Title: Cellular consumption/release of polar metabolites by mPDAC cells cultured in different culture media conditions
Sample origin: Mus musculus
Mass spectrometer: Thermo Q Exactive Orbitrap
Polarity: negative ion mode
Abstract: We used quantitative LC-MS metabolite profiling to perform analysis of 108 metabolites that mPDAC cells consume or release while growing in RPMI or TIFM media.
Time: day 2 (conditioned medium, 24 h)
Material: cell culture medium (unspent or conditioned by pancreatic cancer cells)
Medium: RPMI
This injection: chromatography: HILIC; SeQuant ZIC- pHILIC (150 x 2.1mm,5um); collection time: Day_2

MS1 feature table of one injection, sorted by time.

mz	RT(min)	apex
98.806	1.91	9.0e4
74.243	1.91	8.3e4
523.384	1.93	2.5e5
294.401	1.93	2.3e5
367.235	1.93	2.1e5
340.993	1.93	2.0e5
294.185	1.93	2.0e5
684.554	1.93	1.9e5
165.602	1.93	1.7e5
260.818	1.93	1.6e5
197.029	1.93	1.5e5
115.991	1.93	1.5e5
81.553	1.93	1.4e5
84.871	1.93	1.3e5
340.266	1.93	1.3e5
144.137	1.93	1.3e5
115.003	1.93	1.2e5
167.042	1.93	1.2e5
119.947	1.93	1.2e5
121.884	1.93	1.2e5
98.815	1.93	1.2e5
341.197	1.93	1.2e5
88.799	1.93	1.1e5
90.447	1.93	1.1e5
85.199	1.93	1.1e5
105.986	1.93	1.1e5
221.156	1.93	1.0e5
74.531	1.93	9.9e4
85.192	1.93	9.6e4
74.236	1.93	9.2e4
85.211	1.93	8.4e4
206.253	1.95	1.9e5
878.688	1.95	1.7e5
133.055	1.95	1.6e5
184.704	1.95	1.6e5
279.166	1.95	1.6e5
237.873	1.95	1.5e5
104.413	1.95	1.5e5
136.086	1.95	1.5e5
192.244	1.95	1.4e5
232.614	1.95	1.4e5
264.922	1.95	1.4e5
168.752	1.95	1.4e5
395.752	1.95	1.2e5
179.924	1.95	1.2e5
96.132	1.95	1.1e5
111.491	1.95	9.8e4
70.818	1.97	2.5e5
206.227	1.97	2.4e5
159.569	1.97	2.3e5
350.359	1.97	2.0e5
668.618	1.97	1.9e5
210.349	1.97	1.9e5
250.852	1.97	1.9e5
307.161	1.97	1.8e5
279.235	1.97	1.8e5
887.723	1.97	1.8e5
92.471	1.97	1.8e5
197.528	1.97	1.8e5
138.031	1.97	1.7e5
173.091	1.97	1.7e5
506.357	1.97	1.7e5
286.276	1.97	1.6e5
167.031	1.97	1.6e5
436.948	1.97	1.6e5
245.160	1.97	1.6e5
115.980	1.97	1.6e5
227.528	1.97	1.5e5
359.157	1.97	1.5e5
128.692	1.97	1.5e5
130.846	1.97	1.5e5
211.733	1.97	1.4e5
254.238	1.97	1.4e5
125.903	1.97	1.4e5
152.924	1.97	1.4e5
109.795	1.97	1.4e5
115.603	1.97	1.4e5
150.205	1.97	1.3e5
85.203	1.97	1.3e5
119.313	1.97	1.3e5
138.034	1.97	1.2e5
74.844	1.97	1.2e5
687.969	1.97	1.2e5
117.436	1.97	1.2e5
230.306	1.97	1.2e5
320.558	1.97	1.1e5
133.802	1.97	1.1e5
74.218	1.97	1.1e5
109.240	1.97	1.1e5
70.628	1.97	1.1e5
152.011	1.97	9.6e4
82.636	1.97	9.2e4
74.220	1.97	9.1e4
423.940	1.99	2.4e5
523.376	1.99	2.3e5
282.254	1.99	2.2e5
159.452	1.99	2.1e5
256.743	1.99	1.9e5
360.120	1.99	1.9e5
188.417	1.99	1.9e5
